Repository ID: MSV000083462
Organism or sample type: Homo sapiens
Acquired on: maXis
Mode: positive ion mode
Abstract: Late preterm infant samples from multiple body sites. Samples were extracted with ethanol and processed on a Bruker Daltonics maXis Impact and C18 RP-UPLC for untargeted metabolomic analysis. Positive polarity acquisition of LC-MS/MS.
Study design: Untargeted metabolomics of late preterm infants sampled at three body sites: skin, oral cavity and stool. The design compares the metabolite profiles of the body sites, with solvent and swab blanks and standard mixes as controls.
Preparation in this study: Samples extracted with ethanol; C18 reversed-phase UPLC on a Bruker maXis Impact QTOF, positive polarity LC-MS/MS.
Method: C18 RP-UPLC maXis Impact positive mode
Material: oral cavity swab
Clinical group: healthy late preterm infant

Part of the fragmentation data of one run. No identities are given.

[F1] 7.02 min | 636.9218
mz|Intensity
89.063|57
121.068|27
133.090|100
144.081|25
147.085|21
177.117|42
247.213|58
291.241|45
451.244|21
633.438|32

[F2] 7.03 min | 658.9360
mz|Intensity
89.062|43
121.068|34
133.090|100
144.082|28
166.095|25
177.117|45
247.213|58
291.240|36
365.147|48
407.218|20

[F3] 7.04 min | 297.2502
mz|Intensity
67.057|8
81.072|27
93.072|8
95.088|32
107.089|10
109.104|16
135.121|13
155.147|24
169.127|100
170.130|8

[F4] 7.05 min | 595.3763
mz|Intensity
89.062|6
121.068|4
133.090|9
144.081|3
177.117|4
247.212|5
592.364|12
592.867|9
593.366|5
595.372|100

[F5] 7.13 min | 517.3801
mz|Intensity
89.062|1
121.068|1
133.089|2
177.117|1
515.329|2
515.375|1
517.380|100

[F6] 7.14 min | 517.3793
mz|Intensity
85.104|1
89.061|3
133.089|3
177.117|1
251.086|1
275.115|1
277.101|1
449.176|1
515.330|2
517.382|100

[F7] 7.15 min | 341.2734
mz|Intensity
105.036|71
106.040|3
163.079|67
164.080|4
251.084|3
339.234|6
341.272|100

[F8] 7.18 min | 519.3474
mz|Intensity
89.062|6
133.089|5
177.117|4
516.338|13
516.840|11
517.383|100
519.345|97

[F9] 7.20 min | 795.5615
mz|Intensity
89.063|1
133.090|1
177.117|1
792.608|1
793.546|4
795.562|100

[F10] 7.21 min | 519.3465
mz|Intensity
89.062|5
124.083|2
133.089|9
144.080|3
177.116|5
516.335|17
516.837|10
517.382|28
517.846|2
519.345|100

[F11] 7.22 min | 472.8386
mz|Intensity
71.089|17
85.104|31
89.062|100
133.089|98
177.116|42
277.102|32
333.196|17
371.216|22
450.295|25
471.304|21

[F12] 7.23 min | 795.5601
mz|Intensity
133.089|1
793.543|2
795.560|100

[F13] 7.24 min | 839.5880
mz|Intensity
133.088|1
835.639|1
836.640|1
837.573|1
839.587|100

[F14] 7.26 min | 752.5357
mz|Intensity
749.518|2
752.536|100

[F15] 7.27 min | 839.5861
mz|Intensity
89.062|1
133.089|1
177.116|1
835.634|1
836.638|1
837.574|1
839.587|100

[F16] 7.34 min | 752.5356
mz|Intensity
751.532|100
752.536|39

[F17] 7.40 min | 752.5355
mz|Intensity
751.532|100
752.535|40

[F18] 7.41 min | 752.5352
mz|Intensity
751.532|100
752.536|40

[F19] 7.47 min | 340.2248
mz|Intensity
105.036|23
161.068|14
163.078|24
207.057|25
233.074|17
251.085|34
277.101|28
298.280|26
318.211|18
340.226|100

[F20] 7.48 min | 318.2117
mz|Intensity
149.061|16
150.065|15
161.067|15
163.032|16
183.081|16
207.059|34
233.074|21
251.086|38
277.101|29
318.213|100

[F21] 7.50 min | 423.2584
mz|Intensity
134.987|11
152.998|47
162.982|35
180.993|100
181.996|4
199.004|16
237.057|4

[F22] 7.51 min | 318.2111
mz|Intensity
149.062|29
150.066|27
161.067|17
163.031|16
207.057|30
227.109|16
233.075|28
251.084|42
277.103|32
318.212|100

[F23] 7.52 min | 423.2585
mz|Intensity
134.987|10
152.998|48
162.982|35
180.993|100
181.997|4
199.004|16
237.057|4

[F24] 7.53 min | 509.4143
mz|Intensity
71.088|14
85.104|21
89.062|87
90.065|7
133.089|100
177.115|34
183.215|9
296.198|39
296.699|11
327.207|9

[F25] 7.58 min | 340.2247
mz|Intensity
105.035|16
163.079|25
207.058|21
227.108|11
233.075|16
251.084|32
277.099|22
318.211|13
321.128|11
340.225|100

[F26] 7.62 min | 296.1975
mz|Intensity
161.068|41
163.030|23
181.041|27
183.081|35
205.095|29
207.058|46
233.073|35
251.082|67
277.100|35
296.197|100

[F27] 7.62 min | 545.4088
mz|Intensity
296.199|1
318.214|1
487.368|2
503.333|1
543.393|2
545.409|100

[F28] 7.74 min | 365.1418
mz|Intensity
89.063|6
105.036|11
215.025|5
237.189|5
243.104|8
365.139|100

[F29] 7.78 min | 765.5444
mz|Intensity
89.060|1
133.089|1
337.109|1
355.286|1
762.497|1
763.520|1
765.544|100

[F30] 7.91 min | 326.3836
mz|Intensity
184.209|3
186.224|19
187.228|5
207.054|1
326.383|100

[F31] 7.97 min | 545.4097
mz|Intensity
117.092|1
233.079|1
289.256|1
333.286|1
337.108|5
338.111|1
447.295|1
543.350|1
543.393|2
545.409|100

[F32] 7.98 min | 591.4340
mz|Intensity
411.367|100
412.372|35
413.375|5
429.379|4
589.437|48
591.440|4

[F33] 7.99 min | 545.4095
mz|Intensity
89.062|1
133.088|1
289.253|1
333.280|1
337.110|5
338.112|1
389.252|1
543.386|1
545.409|100

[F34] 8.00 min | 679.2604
mz|Intensity
337.109|51
338.113|13
365.142|100
366.145|23
367.145|4
677.492|54

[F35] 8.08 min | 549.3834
mz|Intensity
337.107|9
545.406|3
546.412|57
547.415|20
549.382|100

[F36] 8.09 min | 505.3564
mz|Intensity
101.062|1
156.077|1
215.031|1
337.169|1
377.200|2
502.386|28
503.290|1
503.341|4
503.390|11
505.356|100

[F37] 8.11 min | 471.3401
mz|Intensity
95.086|3
113.027|4
251.052|4
307.116|4
453.335|4
454.348|3
468.362|5
468.544|5
469.323|12
471.337|100

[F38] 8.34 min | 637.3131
mz|Intensity
147.118|11
337.027|34
393.090|43
394.094|8
525.186|35
526.189|8
581.249|100
582.251|31
583.257|8
637.313|39

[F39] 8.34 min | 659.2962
mz|Intensity
133.088|3
337.111|4
583.258|5
656.432|7
657.384|5
657.461|29
659.297|100

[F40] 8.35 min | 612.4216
mz|Intensity
117.091|5
175.135|3
180.992|3
315.094|2
317.180|4
337.106|3
389.255|2
609.408|7
609.914|3
612.422|100

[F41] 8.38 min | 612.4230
mz|Intensity
117.093|4
175.135|3
180.992|2
269.141|4
283.269|7
315.099|2
609.359|3
609.408|4
610.446|2
612.422|100

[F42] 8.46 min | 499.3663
mz|Intensity
496.355|3
497.322|7
497.386|11
499.366|100

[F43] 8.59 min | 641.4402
mz|Intensity
117.092|3
175.136|2
297.284|2
305.167|3
325.199|4
326.205|2
337.109|8
389.257|2
639.410|3
641.442|100

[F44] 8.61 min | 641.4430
mz|Intensity
117.093|2
175.136|3
305.161|3
325.202|4
337.111|4
447.301|2
621.426|2
638.433|2
639.443|3
641.443|100

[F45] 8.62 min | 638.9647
mz|Intensity
117.093|73
175.139|42
233.175|34
325.204|100
337.109|67
389.260|35
447.297|42
505.341|41
563.368|33
635.442|33

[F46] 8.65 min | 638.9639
mz|Intensity
115.076|33
117.093|78
175.135|50
233.177|41
305.161|35
325.201|100
337.107|59
447.294|44
505.342|40
563.378|30

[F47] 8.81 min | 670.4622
mz|Intensity
117.092|5
175.133|2
389.253|3
447.293|2
505.340|2
563.383|2
621.422|2
667.518|6
668.522|2
670.463|100

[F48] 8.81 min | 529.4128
mz|Intensity
89.059|1
133.086|1
527.390|2
529.414|100

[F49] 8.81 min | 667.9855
mz|Intensity
117.092|100
157.124|44
175.134|76
233.177|33
331.215|32
389.257|49
447.299|64
505.339|47
563.390|30
665.498|55

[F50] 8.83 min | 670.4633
mz|Intensity
117.091|3
175.135|2
331.212|1
365.138|2
389.255|3
407.210|2
447.296|2
505.342|3
667.513|2
670.464|100

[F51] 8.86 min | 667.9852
mz|Intensity
117.094|78
175.136|100
186.127|56
233.181|57
365.141|64
389.256|67
447.296|68
505.339|72
563.380|65
665.497|75

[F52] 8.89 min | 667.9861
mz|Intensity
99.082|45
117.091|47
175.136|60
233.180|42
389.256|69
447.297|69
505.337|46
563.382|75
621.425|61
665.495|100

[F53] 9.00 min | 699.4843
mz|Intensity
117.092|6
175.135|3
233.177|3
331.216|2
337.105|2
339.296|4
447.299|4
621.423|3
679.474|3
699.484|100

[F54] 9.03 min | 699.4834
mz|Intensity
117.093|2
175.134|2
186.127|2
339.292|3
389.253|3
447.297|3
505.340|3
563.385|2
621.424|2
699.484|100

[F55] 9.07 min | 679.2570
mz|Intensity
108.086|4
115.077|3
117.093|4
337.108|46
338.111|9
365.140|100
366.143|21
367.143|3

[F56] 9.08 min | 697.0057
mz|Intensity
115.077|77
117.091|100
175.134|77
186.126|46
389.254|63
447.296|73
505.348|93
563.384|56
621.421|47
694.482|47

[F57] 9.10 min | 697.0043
mz|Intensity
115.076|100
117.092|83
175.134|73
186.125|43
337.110|47
389.253|86
447.297|66
505.340|50
563.381|60
621.428|52

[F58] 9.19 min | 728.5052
mz|Intensity
117.092|7
175.135|3
184.075|6
447.291|4
505.338|3
563.383|3
621.421|3
724.974|4
725.480|3
728.506|100

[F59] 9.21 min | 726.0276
mz|Intensity
117.092|98
175.133|51
233.177|49
389.256|46
447.293|85
505.340|58
563.379|52
621.423|51
723.397|39
724.470|100

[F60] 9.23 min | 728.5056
mz|Intensity
117.092|4
157.102|2
313.199|2
389.254|3
447.296|4
505.341|3
563.378|3
621.424|3
679.467|2
728.504|100

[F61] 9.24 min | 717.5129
mz|Intensity
117.092|100
175.135|65
233.176|38
313.201|27
389.254|56
447.297|72
505.338|58
563.383|51
621.425|41
679.461|29

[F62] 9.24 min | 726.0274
mz|Intensity
117.092|90
175.133|74
186.125|56
233.177|44
389.255|100
447.295|87
505.337|80
563.383|71
621.422|55
724.472|46

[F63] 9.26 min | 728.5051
mz|Intensity
117.092|3
186.126|3
337.107|4
389.254|3
447.296|4
505.340|4
563.381|3
621.424|3
679.465|2
728.504|100

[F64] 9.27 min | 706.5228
mz|Intensity
87.045|9
108.087|25
115.077|13
117.092|31
157.124|14
175.134|17
337.108|12
365.140|100
366.142|18
702.962|9

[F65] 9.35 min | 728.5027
mz|Intensity
184.075|13
337.109|6
337.278|5
339.294|9
505.332|5
506.361|4
570.479|4
725.401|4
726.490|6
728.503|100

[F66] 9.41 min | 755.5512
mz|Intensity
117.093|18
175.134|14
184.075|100
186.125|13
389.252|18
447.295|19
505.339|13
563.382|15
621.421|13
679.466|12

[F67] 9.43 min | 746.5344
mz|Intensity
117.092|100
175.134|82
184.075|56
233.175|52
389.255|86
447.295|99
505.341|66
563.380|73
621.425|54
679.464|45

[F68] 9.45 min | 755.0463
mz|Intensity
117.092|72
175.133|52
184.074|96
233.177|44
389.257|55
447.298|85
505.337|100
563.381|73
621.423|63
679.462|50

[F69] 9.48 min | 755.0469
mz|Intensity
117.092|63
175.134|41
184.074|100
389.252|56
447.298|58
505.340|61
563.383|49
621.421|47
679.464|34
737.504|42

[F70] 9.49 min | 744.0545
mz|Intensity
115.076|56
117.092|100
175.133|52
184.075|67
389.255|72
447.296|69
505.339|73
563.380|53
621.419|42
679.471|44

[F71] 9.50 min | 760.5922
mz|Intensity
184.074|65
185.076|3
757.019|13
757.524|100
758.027|77
758.527|40
759.030|16
760.591|6

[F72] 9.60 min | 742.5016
mz|Intensity
117.093|2
184.075|11
260.243|2
337.110|3
389.251|2
605.547|3
719.504|2
739.572|5
740.589|5
742.502|100

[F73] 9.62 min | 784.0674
mz|Intensity
117.092|16
175.134|12
184.074|100
233.178|8
389.255|12
447.293|13
505.338|15
563.386|10
621.421|9
679.464|10

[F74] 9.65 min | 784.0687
mz|Intensity
117.091|20
175.134|15
184.075|100
186.126|17
389.255|20
447.296|25
505.337|19
563.379|22
621.418|18
679.465|17

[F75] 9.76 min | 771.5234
mz|Intensity
117.091|4
175.134|4
184.073|8
200.121|4
337.105|4
389.257|6
447.297|5
621.425|4
679.455|7
771.520|100

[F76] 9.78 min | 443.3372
mz|Intensity
179.068|4
203.023|3
259.035|6
315.100|5
333.118|4
343.169|3
389.172|10
440.507|4
441.320|5
443.336|100

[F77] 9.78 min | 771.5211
mz|Intensity
87.045|7
115.076|4
117.093|4
157.124|4
184.073|6
200.122|4
389.259|4
447.298|6
621.419|4
771.522|100

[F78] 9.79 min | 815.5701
mz|Intensity
117.092|4
184.074|4
186.126|5
389.254|4
447.297|5
505.338|4
563.379|6
621.418|3
679.461|5
815.569|100

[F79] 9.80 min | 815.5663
mz|Intensity
117.091|3
175.134|4
186.126|4
389.250|4
447.298|5
505.339|5
563.380|4
621.424|4
737.506|3
815.566|100

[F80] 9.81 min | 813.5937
mz|Intensity
117.093|100
175.136|45
233.176|63
389.254|68
447.294|80
505.338|99
563.382|89
621.420|80
679.467|74
795.544|53

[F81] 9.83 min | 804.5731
mz|Intensity
117.092|80
175.135|66
233.177|55
389.253|72
447.297|100
505.336|68
563.380|61
621.422|57
679.464|64
737.507|51

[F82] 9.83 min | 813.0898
mz|Intensity
117.091|90
175.133|81
186.124|63
389.253|90
447.296|89
505.339|100
563.383|83
621.420|68
679.463|69
737.506|64

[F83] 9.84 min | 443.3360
mz|Intensity
179.068|4
259.038|3
315.100|6
333.112|4
389.179|8
440.513|5
443.338|100

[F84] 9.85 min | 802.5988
mz|Intensity
117.092|100
157.124|40
175.134|66
389.252|65
447.296|77
505.338|74
563.381|68
621.420|57
679.464|45
737.503|39

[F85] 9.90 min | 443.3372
mz|Intensity
259.036|3
315.101|8
389.169|8
440.512|3
441.326|4
443.338|100

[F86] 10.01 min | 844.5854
mz|Intensity
117.092|6
157.107|4
186.124|6
389.257|4
447.293|6
505.339|4
563.380|7
621.424|6
679.471|7
844.590|100

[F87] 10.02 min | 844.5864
mz|Intensity
117.092|7
175.134|4
389.250|4
447.294|5
505.336|8
563.379|5
621.426|4
679.465|4
737.505|4
844.588|100

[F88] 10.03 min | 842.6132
mz|Intensity
117.091|100
175.134|58
186.126|50
389.258|61
447.294|86
505.338|65
563.380|57
621.420|66
679.462|61
737.500|60

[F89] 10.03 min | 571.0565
mz|Intensity
174.072|7
232.113|6
337.108|5
365.150|5
447.295|9
505.337|6
539.275|4
563.379|6
568.500|8
571.055|100

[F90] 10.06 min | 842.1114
mz|Intensity
117.092|100
175.134|99
186.125|67
389.252|92
447.296|89
505.338|94
563.380|77
621.419|88
679.465|88
737.508|62

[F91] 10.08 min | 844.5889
mz|Intensity
117.092|5
175.134|4
186.126|4
389.254|5
447.294|7
505.339|5
563.377|4
621.421|5
679.462|5
844.586|100

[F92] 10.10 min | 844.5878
mz|Intensity
117.091|4
175.134|4
389.251|6
447.296|5
505.336|4
563.378|7
621.420|6
679.465|6
737.503|4
844.587|100

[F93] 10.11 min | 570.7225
mz|Intensity
174.072|7
175.066|5
203.096|9
232.111|7
249.064|10
251.063|5
261.110|4
261.138|5
447.293|4
570.721|100

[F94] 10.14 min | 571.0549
mz|Intensity
117.091|8
133.087|7
203.095|12
204.090|8
249.042|7
249.064|9
307.109|8
337.110|10
447.294|8
571.055|100

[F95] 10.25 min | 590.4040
mz|Intensity
115.076|3
117.093|3
232.115|3
249.063|3
389.252|3
447.298|5
505.338|3
563.378|4
564.379|3
590.405|100

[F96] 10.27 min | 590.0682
mz|Intensity
117.092|4
174.074|6
203.096|3
232.116|3
249.065|3
389.251|5
447.292|6
505.338|3
563.369|4
590.070|100

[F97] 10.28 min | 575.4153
mz|Intensity
99.082|20
108.087|31
117.092|48
137.106|24
175.134|19
389.253|23
447.296|23
505.338|22
563.375|20
575.417|100

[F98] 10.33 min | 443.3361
mz|Intensity
115.962|4
177.028|4
179.072|5
259.040|9
315.094|8
371.162|4
389.172|8
441.326|8
443.336|100

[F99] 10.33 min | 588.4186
mz|Intensity
117.094|54
174.071|77
203.095|78
261.135|36
380.248|61
389.254|79
438.288|39
447.294|44
505.339|62
558.019|100

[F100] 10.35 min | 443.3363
mz|Intensity
179.069|5
259.035|4
315.098|9
333.118|4
389.172|10
441.317|5
443.337|100
